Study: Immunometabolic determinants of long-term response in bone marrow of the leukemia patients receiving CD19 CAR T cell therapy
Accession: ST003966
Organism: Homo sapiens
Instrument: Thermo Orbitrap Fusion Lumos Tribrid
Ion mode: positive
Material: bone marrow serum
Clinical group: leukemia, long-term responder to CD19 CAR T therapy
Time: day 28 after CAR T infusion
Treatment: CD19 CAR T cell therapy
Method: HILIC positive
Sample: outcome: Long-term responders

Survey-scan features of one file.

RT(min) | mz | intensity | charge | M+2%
1.41 | 631.7738 | 2.2e5 | - | -
1.42 | 523.3598 | 1.5e6 | - | -
1.42 | 574.3982 | 1.1e6 | 2 | -
1.42 | 303.2321 | 8.0e5 | - | -
1.42 | 379.2841 | 7.2e5 | - | -
1.42 | 523.4344 | 6.4e5 | 1 | -
1.42 | 556.4570 | 5.3e5 | - | -
1.42 | 719.4996 | 4.5e5 | - | -
1.42 | 89.0597 | 3.8e5 | - | -
1.42 | 249.1600 | 3.5e5 | - | -
1.42 | 778.5328 | 3.5e5 | - | -
1.42 | 405.3364 | 3.5e5 | - | -
1.42 | 473.3625 | 3.3e5 | - | -
1.42 | 727.5008 | 3.2e5 | - | -
1.42 | 305.2687 | 3.0e5 | - | -
1.42 | 627.4365 | 2.4e5 | - | -
1.42 | 482.4046 | 2.3e5 | - | -
1.42 | 169.1222 | 2.2e5 | - | -
1.43 | 266.1386 | 1.5e6 | - | -
1.43 | 219.0765 | 1.4e6 | - | -
1.43 | 494.3428 | 1.2e6 | - | -
1.43 | 266.1655 | 1.0e6 | - | -
1.43 | 99.0804 | 8.3e5 | - | -
1.43 | 545.3767 | 7.7e5 | - | -
1.43 | 603.4180 | 5.7e5 | - | -
1.43 | 279.1421 | 5.3e5 | - | -
1.43 | 647.4446 | 5.1e5 | - | -
1.43 | 375.2012 | 5.1e5 | - | -
1.43 | 123.0804 | 5.0e5 | - | -
1.43 | 397.1831 | 4.7e5 | - | -
1.43 | 97.0648 | 4.6e5 | - | -
1.43 | 391.1670 | 4.4e5 | - | -
1.43 | 184.0606 | 4.3e5 | - | -
1.43 | 716.4942 | 3.7e5 | - | -
1.43 | 763.5255 | 3.6e5 | - | -
1.43 | 191.0703 | 3.1e5 | - | -
1.43 | 739.5110 | 2.5e5 | - | -
1.44 | 465.3217 | 1.6e6 | 2 | -
1.44 | 516.3559 | 1.5e6 | - | -
1.44 | 581.2391 | 1.5e6 | 1 | -
1.44 | 443.3087 | 1.3e6 | - | -
1.44 | 567.3900 | 1.0e6 | - | -
1.44 | 209.1383 | 9.9e5 | - | -
1.44 | 315.1340 | 9.2e5 | - | -
1.44 | 112.0757 | 6.2e5 | - | -
1.44 | 400.2541 | 5.7e5 | - | -
1.44 | 312.1150 | 5.2e5 | - | -
1.44 | 99.0553 | 4.9e5 | - | -
1.44 | 733.5096 | 4.0e5 | - | -
1.44 | 768.5298 | 3.5e5 | - | -
1.44 | 749.5136 | 3.3e5 | - | -
1.44 | 221.1538 | 3.2e5 | - | -
1.44 | 171.0553 | 3.1e5 | - | -
1.44 | 97.0396 | 3.1e5 | - | -
1.44 | 247.0882 | 3.0e5 | - | -
1.44 | 487.3995 | 2.9e5 | - | -
1.45 | 312.0651 | 1.6e6 | - | -
1.45 | 355.2325 | 1.2e6 | - | -
1.45 | 538.3693 | 1.1e6 | - | -
1.45 | 330.2639 | 7.3e5 | - | -
1.45 | 664.4511 | 5.7e5 | - | -
1.45 | 230.1401 | 4.7e5 | - | -
1.45 | 274.2741 | 4.6e5 | - | -
1.45 | 311.2218 | 4.4e5 | - | -
1.45 | 575.2558 | 3.5e5 | - | -
1.45 | 301.0896 | 3.2e5 | - | -
1.45 | 301.1184 | 3.0e5 | - | -
1.45 | 379.1745 | 2.7e5 | - | -
1.45 | 296.1318 | 2.6e5 | - | -
1.45 | 92.0369 | 2.5e5 | - | -
1.45 | 277.1545 | 2.4e5 | - | -
1.45 | 156.0683 | 1.9e5 | - | -
1.45 | 696.4802 | 1.7e5 | - | -
1.46 | 132.0444 | 1.8e6 | - | -
1.46 | 294.1338 | 1.4e6 | - | -
1.46 | 158.0600 | 1.3e6 | - | -
1.46 | 487.3350 | 9.8e5 | - | -
1.46 | 194.1175 | 8.7e5 | - | -
1.46 | 436.3008 | 8.3e5 | - | -
1.46 | 178.2877 | 6.6e5 | - | -
1.46 | 509.3481 | 5.8e5 | - | -
1.46 | 560.3824 | 4.9e5 | - | -
1.46 | 284.1156 | 4.7e5 | - | -
1.46 | 243.0551 | 2.7e5 | - | -
1.46 | 94.0651 | 2.3e5 | - | -
1.47 | 340.0721 | 1.4e6 | - | -
1.47 | 460.2036 | 7.0e5 | - | -
1.47 | 208.1696 | 4.8e5 | - | -
1.47 | 127.0881 | 3.6e5 | - | -
1.47 | 179.1179 | 2.9e5 | - | -
1.47 | 582.3949 | 2.7e5 | - | -
1.47 | 413.2174 | 2.3e5 | - | -
1.47 | 547.2185 | 1.6e5 | - | -
1.48 | 460.3116 | 1.6e6 | - | -
1.48 | 86.0963 | 1.5e6 | - | -
1.48 | 193.0947 | 1.4e6 | - | -
1.48 | 156.1131 | 5.4e5 | - | -
1.48 | 458.3140 | 5.0e5 | - | -
1.48 | 86.0600 | 4.1e5 | - | -
1.48 | 248.1282 | 4.1e5 | - | -
1.48 | 235.1627 | 2.6e5 | - | -
1.48 | 534.2564 | 1.9e5 | - | -
1.49 | 74.0964 | 1.8e6 | - | -
1.49 | 314.2175 | 1.8e6 | - | -
1.49 | 297.1909 | 1.1e6 | - | -
1.49 | 276.0977 | 5.7e5 | - | -
1.49 | 124.0757 | 5.1e5 | - | -
1.49 | 202.2165 | 2.1e5 | - | -
1.49 | 248.1030 | 1.6e5 | - | -
1.50 | 124.0869 | 1.8e6 | 1 | -
1.50 | 504.3378 | 7.1e5 | - | -
1.50 | 205.1336 | 4.5e5 | - | -
1.50 | 531.3621 | 3.9e5 | - | -
1.50 | 122.0834 | 3.7e5 | - | -
1.50 | 163.1481 | 2.4e5 | - | -
1.50 | 332.1492 | 2.0e5 | - | -
1.50 | 310.2013 | 1.7e5 | - | -
1.50 | 244.1908 | 1.4e6 | 1 | -
1.50 | 185.0744 | 7.5e5 | - | -
1.50 | 118.0862 | 5.0e5 | - | -
1.50 | 480.3271 | 3.2e5 | - | -
1.50 | 362.1575 | 2.4e5 | - | -
1.50 | 300.2900 | 2.1e5 | - | -
1.50 | 214.1801 | 1.8e5 | - | -
1.51 | 196.1332 | 5.8e5 | - | -
1.51 | 341.2169 | 3.6e5 | - | -
1.51 | 198.1852 | 2.9e5 | - | -
1.51 | 294.2064 | 2.0e5 | - | -
1.52 | 358.2436 | 1.5e6 | 1 | -
1.52 | 128.1069 | 4.7e5 | - | -
1.52 | 548.3645 | 2.9e5 | - | -
1.52 | 109.0760 | 2.2e5 | - | -
1.52 | 485.3827 | 2.0e5 | - | -
1.53 | 107.0491 | 1.1e6 | - | -
1.53 | 79.0212 | 5.5e5 | - | -
1.53 | 227.1837 | 3.6e5 | - | -
1.53 | 198.1488 | 2.5e5 | - | -
1.53 | 153.1387 | 1.8e5 | - | -
1.53 | 274.1649 | 1.8e5 | - | -
1.54 | 201.0441 | 1.7e6 | - | -
1.54 | 384.2295 | 3.8e5 | - | -
1.54 | 148.0968 | 3.7e5 | - | -
1.54 | 359.2062 | 2.2e5 | - | -
1.54 | 424.3633 | 2.0e5 | - | -
1.54 | 575.3889 | 1.9e5 | - | -
1.54 | 491.3732 | 1.8e5 | - | -
1.55 | 402.2697 | 7.9e5 | - | -
1.55 | 249.1850 | 5.4e5 | - | -
1.55 | 121.0648 | 4.1e5 | - | -
1.55 | 257.1624 | 2.5e5 | - | -
1.55 | 582.2455 | 2.3e5 | - | -
1.56 | 138.0913 | 7.2e5 | - | -
1.56 | 583.2542 | 4.3e5 | - | -
1.56 | 381.1713 | 2.1e5 | - | -
1.56 | 220.0799 | 1.9e5 | - | -
1.56 | 192.0849 | 1.8e5 | - | -
1.56 | 272.1504 | 1.5e5 | - | -
1.57 | 217.1047 | 4.6e5 | - | -
1.57 | 173.0784 | 1.6e5 | - | -
1.57 | 319.2846 | 1.6e5 | - | -
1.58 | 151.0965 | 5.9e5 | - | -
1.58 | 446.2961 | 5.0e5 | - | -
1.58 | 84.0637 | 1.6e5 | - | -
1.59 | 100.0757 | 1.5e6 | - | -
1.59 | 256.1756 | 4.8e5 | - | -
1.59 | 261.1310 | 2.9e5 | - | -
1.59 | 394.2437 | 2.6e5 | - | -
1.59 | 287.1102 | 2.0e5 | - | -
1.59 | 413.3052 | 1.9e5 | - | -
1.60 | 219.0959 | 1.3e6 | - | -
1.60 | 510.3550 | 4.2e5 | - | -
1.60 | 399.1992 | 2.5e5 | - | -
1.60 | 178.1226 | 1.8e5 | - | -
1.60 | 133.0859 | 1.8e5 | - | -
1.61 | 526.3770 | 3.9e5 | - | -
1.61 | 468.3686 | 3.3e5 | - | -
1.61 | 377.2170 | 3.0e5 | - | -
1.61 | 689.5589 | 2.3e5 | - | -
1.62 | 300.2019 | 9.3e5 | - | -
1.62 | 283.1752 | 7.7e5 | - | -
1.62 | 357.2789 | 3.3e5 | - | -
1.62 | 98.9841 | 3.0e5 | - | -
1.62 | 490.3219 | 2.1e5 | - | -
1.62 | 476.3063 | 2.0e5 | - | -
1.62 | 195.1379 | 1.6e5 | - | -
1.63 | 102.1277 | 1.3e6 | - | -
1.63 | 305.1576 | 1.9e5 | - | -
1.63 | 397.3101 | 1.7e5 | - | -
1.64 | 701.5589 | 1.2e6 | 1 | -
1.64 | 139.1229 | 1.1e6 | 1 | -
1.64 | 97.0760 | 7.6e5 | - | -
1.64 | 675.5432 | 5.8e5 | 1 | -
1.64 | 780.5522 | 2.4e5 | - | -
1.64 | 148.0757 | 2.1e5 | - | -
1.64 | 788.6087 | 2.0e5 | - | -
1.65 | 704.5777 | 1.0e6 | 1 | -
1.65 | 298.1000 | 3.8e5 | - | -
1.65 | 213.0328 | 3.7e5 | - | -
1.65 | 732.5524 | 1.8e5 | - | -
1.66 | 169.0971 | 8.9e5 | - | -
1.66 | 344.2279 | 8.3e5 | 1 | -
1.66 | 209.0896 | 1.7e5 | - | -
1.66 | 137.0961 | 1.6e5 | - | -
1.67 | 130.1590 | 8.4e5 | - | -
1.67 | 546.3545 | 6.8e5 | 1 | -
1.67 | 327.2015 | 4.0e5 | - | -
1.67 | 729.5902 | 2.2e5 | - | -
1.68 | 207.1105 | 4.5e5 | - | -
1.69 | 126.0913 | 1.9e6 | - | -
1.69 | 245.0704 | 1.5e6 | 1 | -
1.69 | 220.1333 | 9.4e5 | - | -
1.69 | 143.1179 | 2.5e5 | - | -
1.69 | 485.2572 | 2.1e5 | - | -
1.69 | 570.3550 | 2.1e5 | - | -
1.69 | 224.1758 | 1.7e5 | - | -
1.70 | 388.2542 | 6.7e5 | 1 | -
1.70 | 518.3219 | 3.8e5 | - | -
1.70 | 550.6284 | 3.1e5 | 1 | -
1.70 | 147.0765 | 2.9e5 | - | -
1.70 | 257.1624 | 1.7e5 | - | -
1.71 | 544.3395 | 1.5e6 | 1 | -
1.71 | 230.2481 | 2.3e5 | - | -
1.71 | 192.1747 | 1.8e5 | - | -
1.71 | 371.2270 | 1.7e5 | - | -
1.72 | 111.0552 | 3.9e5 | - | -
1.72 | 253.0223 | 3.9e5 | - | -
1.72 | 542.3221 | 1.7e5 | - | -
1.72 | 482.3240 | 1.6e5 | - | -
1.72 | 731.6050 | 1.6e5 | - | -
1.73 | 208.1526 | 3.4e5 | - | -
1.73 | 519.3255 | 1.6e5 | - | -
1.73 | 432.2803 | 4.0e5 | - | -
1.73 | 178.2863 | 2.9e5 | - | -
1.74 | 102.1277 | 1.4e6 | - | -
1.74 | 170.1175 | 7.2e5 | - | -
1.74 | 136.0618 | 1.9e5 | - | -
1.75 | 114.0913 | 9.0e5 | - | -
1.75 | 243.1829 | 4.4e5 | 2 | -
1.75 | 476.3065 | 2.1e5 | - | -
1.75 | 296.1705 | 1.7e5 | - | -
1.75 | 399.2361 | 1.5e5 | - | -
1.76 | 219.1745 | 2.2e5 | - | -
1.76 | 290.2691 | 2.1e5 | - | -
1.77 | 261.0979 | 2.1e5 | - | -
1.77 | 123.1168 | 1.7e5 | - | -
1.77 | 180.1019 | 1.7e5 | - | -
1.78 | 334.0468 | 1.7e5 | - | -
1.78 | 520.2542 | 1.6e5 | - | -
1.79 | 156.0682 | 3.1e5 | - | -
1.79 | 197.1283 | 1.7e5 | - | -
1.79 | 526.4309 | 1.6e5 | - | -
1.80 | 107.0491 | 9.6e5 | 1 | -
1.80 | 264.1807 | 1.9e5 | - | -
1.81 | 139.1230 | 9.8e5 | - | -
1.81 | 395.2063 | 2.9e5 | - | -
1.81 | 251.1852 | 2.1e5 | - | -
1.81 | 214.1437 | 2.0e5 | - | -
1.81 | 221.1367 | 1.7e5 | - | -
1.82 | 246.1524 | 2.9e5 | - | -
1.82 | 403.1361 | 1.9e5 | - | -
1.82 | 275.1136 | 1.8e5 | - | -
1.82 | 132.1019 | 1.5e5 | - | -
1.84 | 102.1277 | 1.4e6 | - | -
1.84 | 158.9640 | 1.9e5 | - | -
1.84 | 263.1475 | 1.7e5 | - | -
1.85 | 107.0491 | 1.1e6 | - | -
1.85 | 104.9923 | 4.0e5 | - | -
1.87 | 178.2895 | 7.3e5 | - | -
1.87 | 292.1182 | 2.6e5 | - | -
1.87 | 155.0604 | 2.2e5 | - | -
1.87 | 313.1183 | 1.6e5 | - | -
1.88 | 157.0760 | 1.8e6 | - | -
1.88 | 115.0502 | 3.1e5 | - | -
1.88 | 120.0444 | 3.0e5 | - | -
1.88 | 537.1915 | 2.0e5 | - | -
1.88 | 140.1069 | 1.6e5 | - | -
1.89 | 578.2542 | 3.1e5 | - | -
1.89 | 214.9875 | 1.6e5 | - | -
1.90 | 229.0038 | 1.3e6 | - | -
1.90 | 114.0913 | 1.2e6 | - | -
1.90 | 285.0945 | 1.0e6 | - | -
1.90 | 142.0863 | 8.6e5 | - | -
1.90 | 253.0205 | 6.0e5 | - | -
1.90 | 485.3583 | 3.4e5 | - | -
1.90 | 397.3100 | 3.0e5 | - | -
1.90 | 415.3211 | 2.4e5 | - | -
1.90 | 462.2025 | 1.7e5 | - | -
1.91 | 124.0869 | 1.4e6 | - | -
1.91 | 102.1277 | 1.2e6 | - | -
1.91 | 97.0760 | 7.2e5 | - | -
1.91 | 250.0253 | 3.4e5 | - | -
1.91 | 261.0872 | 2.2e5 | - | -
1.92 | 468.3681 | 6.0e5 | 1 | -
1.92 | 203.0815 | 6.0e5 | - | -
1.92 | 298.0998 | 4.4e5 | - | -
1.92 | 170.0811 | 2.9e5 | - | -
1.92 | 158.0793 | 2.0e5 | - | -
1.92 | 208.9986 | 1.9e5 | - | -
1.92 | 680.4797 | 1.7e5 | - | -
1.93 | 209.0898 | 1.6e5 | - | -
1.94 | 211.9931 | 3.6e5 | - | -
1.94 | 131.0684 | 2.9e5 | - | -
1.95 | 114.0913 | 1.3e6 | 1 | -
1.95 | 132.0443 | 1.0e6 | - | -
1.95 | 187.1078 | 5.1e5 | - | -
1.95 | 218.1541 | 3.0e5 | - | -
1.95 | 233.0923 | 2.5e5 | - | -
1.96 | 102.1277 | 1.4e6 | - | -
1.96 | 356.0670 | 5.4e5 | 1 | -
1.96 | 264.1756 | 4.2e5 | - | -
1.96 | 264.1728 | 3.2e5 | - | -
1.96 | 267.0837 | 2.3e5 | - | -
1.96 | 204.0655 | 2.0e5 | - | -
1.97 | 83.0603 | 1.7e6 | - | -
1.97 | 288.2535 | 1.5e6 | - | -
1.97 | 178.2870 | 3.7e5 | - | -
1.97 | 296.1317 | 2.0e5 | - | -
1.97 | 172.0632 | 1.7e5 | - | -
1.97 | 116.1070 | 1.6e5 | - | -
1.98 | 222.0956 | 1.1e6 | - | -
1.98 | 118.0651 | 6.3e5 | - | -
1.98 | 255.1128 | 4.6e5 | - | -
1.98 | 301.1378 | 2.2e5 | - | -
1.98 | 178.0862 | 1.7e5 | - | -
1.98 | 114.0913 | 1.1e6 | - | -
1.98 | 376.2329 | 2.6e5 | - | -
1.98 | 135.0440 | 2.4e5 | - | -
1.99 | 147.0553 | 1.6e6 | - | -
1.99 | 132.0443 | 1.2e6 | - | -
1.99 | 312.3628 | 2.3e5 | - | -
1.99 | 274.1650 | 2.2e5 | - | -
1.99 | 330.1572 | 1.8e5 | - | -
1.99 | 442.3011 | 1.7e5 | - | -
1.99 | 131.0603 | 1.6e5 | - | -
2.00 | 283.1077 | 4.8e5 | - | -
2.00 | 174.1489 | 3.9e5 | - | -
2.00 | 169.0760 | 1.6e5 | - | -
2.01 | 174.0788 | 7.9e5 | - | -
2.01 | 225.0065 | 3.3e5 | - | -
2.02 | 107.0491 | 1.5e6 | 1 | -
2.02 | 154.0499 | 1.2e6 | - | -
2.02 | 270.1028 | 5.5e5 | - | -
2.02 | 147.0634 | 3.0e5 | - | -
2.02 | 295.1372 | 3.0e5 | - | -
2.02 | 150.0994 | 1.9e5 | - | -
2.03 | 177.0910 | 2.7e5 | - | -
2.03 | 136.0393 | 2.2e5 | - | -
2.03 | 232.9982 | 2.0e5 | - | -
2.04 | 132.0443 | 1.2e6 | 1 | -
2.04 | 177.0659 | 8.4e5 | - | -
2.04 | 145.0496 | 2.8e5 | - | -
2.05 | 300.1344 | 1.2e6 | - | -
2.05 | 210.0091 | 2.6e5 | - | -
2.05 | 108.0443 | 1.9e5 | - | -
2.06 | 172.0869 | 4.1e5 | - | -
2.06 | 192.0849 | 3.1e5 | - | -
2.06 | 160.0968 | 2.3e5 | - | -
2.06 | 264.1808 | 2.2e5 | - | -
2.06 | 415.2112 | 1.9e5 | - | -
2.06 | 106.0651 | 1.7e5 | - | -
2.06 | 261.1310 | 1.6e5 | - | -
2.07 | 107.0491 | 1.5e6 | - | -
2.07 | 216.0768 | 2.3e5 | - | -
2.08 | 183.1128 | 4.0e5 | - | -
2.08 | 186.9943 | 3.3e5 | - | -
2.08 | 268.9985 | 2.7e5 | - | -
2.08 | 158.9640 | 2.2e5 | - | -
2.09 | 464.1814 | 1.7e5 | - | -
2.09 | 328.1756 | 1.6e5 | - | -
2.09 | 540.3714 | 1.6e5 | - | -
2.10 | 146.0794 | 4.0e5 | - | -
2.10 | 222.1126 | 3.7e5 | 1 | -
2.10 | 289.2569 | 3.1e5 | - | -
2.10 | 196.1444 | 2.7e5 | - | -
2.10 | 174.0550 | 2.3e5 | - | -
2.10 | 354.3367 | 2.1e5 | - | -
2.10 | 148.0586 | 1.7e5 | - | -
2.10 | 457.1139 | 1.6e5 | - | -
2.10 | 396.3471 | 1.6e5 | - | -
2.11 | 132.0443 | 1.1e6 | - | -
2.11 | 178.2888 | 4.5e5 | - | -
2.11 | 191.1543 | 2.5e5 | - | -
2.11 | 189.0659 | 2.4e5 | - | -
2.12 | 276.0978 | 1.1e6 | 1 | -
2.13 | 161.0709 | 4.0e5 | - | -
2.14 | 228.0198 | 5.0e5 | - | -
2.14 | 264.1429 | 4.2e5 | - | -
2.15 | 124.0868 | 6.5e5 | - | -
2.15 | 96.0444 | 4.9e5 | - | -
2.15 | 250.0935 | 3.1e5 | - | -
2.15 | 272.1502 | 1.8e5 | - | -
2.15 | 188.0819 | 1.6e5 | - | -
2.16 | 251.1755 | 1.8e6 | 1 | -
2.16 | 264.1463 | 3.1e5 | - | -
2.17 | 102.1277 | 1.5e6 | - | -
2.17 | 83.0604 | 1.2e6 | - | -
2.17 | 264.1761 | 3.9e5 | - | -
2.17 | 84.0808 | 1.8e5 | - | -
2.17 | 121.1012 | 1.7e5 | - | -
2.17 | 162.0662 | 1.7e5 | - | -
